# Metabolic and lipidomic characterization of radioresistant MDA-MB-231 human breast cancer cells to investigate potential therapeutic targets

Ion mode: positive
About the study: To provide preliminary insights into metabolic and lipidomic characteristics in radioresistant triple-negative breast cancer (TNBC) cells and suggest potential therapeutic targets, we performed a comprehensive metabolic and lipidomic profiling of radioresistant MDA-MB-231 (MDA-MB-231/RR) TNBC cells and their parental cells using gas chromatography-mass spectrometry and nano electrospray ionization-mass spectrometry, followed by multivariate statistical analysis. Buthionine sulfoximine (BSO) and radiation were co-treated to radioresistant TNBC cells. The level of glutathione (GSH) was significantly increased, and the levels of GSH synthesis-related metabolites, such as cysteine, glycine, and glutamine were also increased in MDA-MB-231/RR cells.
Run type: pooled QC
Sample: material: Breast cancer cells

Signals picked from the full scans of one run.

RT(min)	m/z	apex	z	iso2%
1.46	1010.7	6.7e4	-	-
1.46	594.8	4.2e4	-	-
1.47	803.1	9.9e4	-	-
1.47	801.9	5.4e4	-	-
1.47	789.0	5.3e4	-	-
1.47	819.5	4.6e4	-	-
1.47	760.6	9.4e4	-	-
1.47	1013.0	6.8e4	-	-
1.47	785.1	4.1e4	-	-
1.47	578.6	4.0e4	-	-
1.48	732.5	5.0e4	-	-
1.48	817.5	4.2e4	-	-
1.48	1010.3	4.2e4	-	-
1.49	594.7	3.9e4	-	-
1.49	803.0	9.3e4	-	-
1.50	762.0	3.9e4	-	-
1.50	611.1	4.2e4	-	-
1.50	803.7	4.8e4	-	-
1.50	800.8	8.2e4	-	-
1.50	732.6	4.7e4	-	-
1.51	789.2	4.9e4	-	-
1.51	819.9	4.1e4	-	-
1.51	506.6	1.4e5	-	-
1.51	761.5	5.6e4	1	-
1.52	1012.4	9.1e4	-	-
1.52	1010.6	5.2e4	-	-
1.52	1012.6	6.5e4	-	-
1.52	818.7	5.4e4	-	-
1.53	760.9	6.1e4	-	-
1.53	1014.4	4.2e4	-	-
1.53	578.8	3.8e4	-	-
1.53	803.3	8.8e4	-	-
1.53	732.5	4.5e4	-	-
1.53	760.3	7.7e4	-	-
1.53	595.1	3.9e4	-	-
1.54	1011.4	1.2e5	1	-
1.54	787.0	1.2e5	-	-
1.54	786.1	6.1e4	-	-
1.54	720.4	4.2e4	-	-
1.54	758.6	4.0e4	-	-
1.54	788.7	5.6e4	-	-
1.54	802.5	7.8e4	-	-
1.54	507.6	6.2e4	1	-
1.54	818.9	6.4e4	-	-
1.55	788.2	8.0e4	-	-
1.55	611.0	4.0e4	-	-
1.55	732.6	4.8e4	-	-
1.56	800.2	4.6e4	-	-
1.56	784.6	4.1e4	-	-
1.56	563.2	5.6e4	-	-
1.56	1010.4	5.0e4	-	-
1.56	1013.6	4.5e4	-	-
1.56	820.4	3.8e4	-	-
1.57	804.2	3.8e4	-	-
1.57	785.9	4.5e4	-	-
1.58	786.5	1.1e5	-	-
1.58	803.0	9.1e4	-	-
1.58	732.5	5.2e4	-	-
1.58	746.5	4.2e4	-	-
1.58	578.7	3.8e4	-	-
1.58	1011.5	1.2e5	-	-
1.58	819.0	5.4e4	-	-
1.58	563.1	5.0e4	1	-
1.59	788.9	5.8e4	-	-
1.59	787.3	1.3e5	-	-
1.59	507.6	6.0e4	-	-
1.60	506.6	1.4e5	-	-
1.60	802.7	8.6e4	-	-
1.60	720.5	4.4e4	-	-
1.60	1009.2	3.7e4	-	-
1.60	1010.6	6.4e4	-	-
1.60	804.7	3.9e4	1	-
1.60	594.9	3.8e4	-	-
1.61	803.3	8.9e4	-	-
1.61	760.6	1.0e5	1	28
1.61	801.2	7.2e4	-	-
1.61	1013.2	5.6e4	1	-
1.61	563.1	5.4e4	-	-
1.61	788.1	8.0e4	-	-
1.61	594.7	4.1e4	1	-
1.61	610.8	4.1e4	-	-
1.62	1012.4	8.8e4	-	-
1.62	818.6	4.7e4	-	-
1.62	800.1	4.3e4	-	-
1.62	758.5	3.8e4	-	-
1.63	788.4	7.5e4	-	-
1.63	1011.6	1.1e5	-	-
1.63	819.3	5.8e4	-	-
1.63	787.8	9.1e4	-	-
1.63	802.6	7.9e4	-	-
1.64	787.4	1.2e5	-	-
1.64	507.6	6.0e4	-	-
1.64	800.6	6.9e4	-	-
1.64	802.1	5.6e4	-	-
1.64	1013.3	5.4e4	-	-
1.64	732.7	4.0e4	-	-
1.64	784.9	3.9e4	-	-
1.64	762.1	3.7e4	-	-
1.64	1012.8	6.1e4	-	-
1.64	785.9	3.9e4	-	-
1.65	787.5	1.0e5	-	-
1.65	801.0	7.7e4	-	-
1.65	1013.7	4.1e4	-	-
1.65	507.6	6.3e4	-	-
1.65	1011.3	1.0e5	-	-
1.66	786.5	1.1e5	-	-
1.66	802.0	6.0e4	-	-
1.66	563.3	4.5e4	-	-
1.66	732.5	6.0e4	-	-
1.66	507.8	5.7e4	-	-
1.66	761.5	5.4e4	-	-
1.66	1010.4	4.4e4	-	-
1.67	1013.3	5.2e4	1	26
1.67	819.8	3.9e4	1	-
1.67	758.5	4.6e4	-	-
1.67	1013.5	4.2e4	-	-
1.68	1011.4	1.3e5	-	-
1.68	804.1	7.0e4	-	-
1.68	787.0	1.3e5	-	-
1.68	610.6	4.6e4	-	-
1.68	819.3	5.9e4	-	-
1.69	800.8	6.8e4	-	-
1.70	789.3	4.4e4	-	-
1.70	1012.3	8.7e4	-	-
1.70	507.6	5.0e4	-	-
1.71	720.5	4.6e4	1	28
1.71	818.6	4.4e4	-	-
1.71	803.1	8.8e4	-	-
1.71	578.7	4.1e4	-	-
1.71	789.4	3.8e4	-	-
1.72	802.4	5.8e4	-	-
1.72	786.7	1.1e5	-	-
1.72	732.6	5.3e4	-	-
1.73	1010.9	8.4e4	-	-
1.73	594.6	4.2e4	-	-
1.73	785.8	3.8e4	-	-
1.73	819.6	4.2e4	-	-
1.73	820.1	4.0e4	-	-
1.73	1011.3	1.3e5	-	-
1.74	1009.3	3.8e4	-	-
1.74	1011.1	8.9e4	-	-
1.74	507.6	7.0e4	-	-
1.74	1012.9	5.4e4	-	-
1.74	803.0	8.3e4	-	-
1.74	761.5	5.7e4	-	-
1.74	595.1	3.8e4	-	-
1.75	1013.2	5.5e4	1	29
1.75	802.6	7.5e4	-	-
1.75	563.3	4.1e4	-	-
1.75	801.6	7.0e4	-	-
1.76	759.9	3.8e4	-	-
1.76	802.2	6.1e4	-	-
1.76	819.2	5.8e4	-	-
1.76	818.6	5.5e4	-	-
1.76	1010.6	5.1e4	-	-
1.76	732.6	4.8e4	-	-
1.76	803.0	9.0e4	-	-
1.76	786.2	6.6e4	-	-
1.76	801.7	5.7e4	-	-
1.77	563.0	4.7e4	-	-
1.77	1011.8	8.8e4	-	-
1.78	788.5	6.9e4	-	-
1.78	1009.2	4.0e4	-	-
1.78	1011.3	1.3e5	-	-
1.79	788.2	7.8e4	-	-
1.80	563.1	4.8e4	-	-
1.80	789.1	4.3e4	-	-
1.80	800.2	3.8e4	-	-
1.80	785.9	4.7e4	-	-
1.80	819.6	4.7e4	-	-
1.81	1013.6	4.3e4	-	-
1.81	787.7	9.8e4	-	-
1.81	720.4	4.2e4	-	-
1.81	787.2	1.4e5	-	-
1.81	786.6	1.2e5	-	-
1.81	819.1	6.0e4	1	-
1.81	594.7	4.1e4	-	-
1.81	610.8	3.8e4	-	-
1.81	818.7	6.2e4	-	-
1.81	732.5	5.3e4	1	-
1.82	758.7	4.2e4	-	-
1.82	760.6	1.1e5	-	-
1.82	507.6	5.9e4	-	-
1.83	786.7	1.2e5	-	-
1.83	803.2	9.5e4	-	-
1.83	760.0	5.0e4	-	-
1.83	595.1	4.0e4	1	-
1.83	802.9	8.1e4	-	-
1.84	592.9	3.7e4	-	-
1.84	785.9	4.3e4	-	-
1.84	784.6	3.9e4	-	-
1.84	818.3	4.0e4	-	-
1.85	789.0	4.8e4	-	-
1.85	818.7	5.7e4	1	-
1.85	758.4	3.9e4	-	-
1.85	789.0	5.1e4	-	-
1.85	1010.4	4.5e4	-	-
1.86	801.7	5.8e4	-	-
1.86	1011.8	9.9e4	-	-
1.86	802.0	6.1e4	-	-
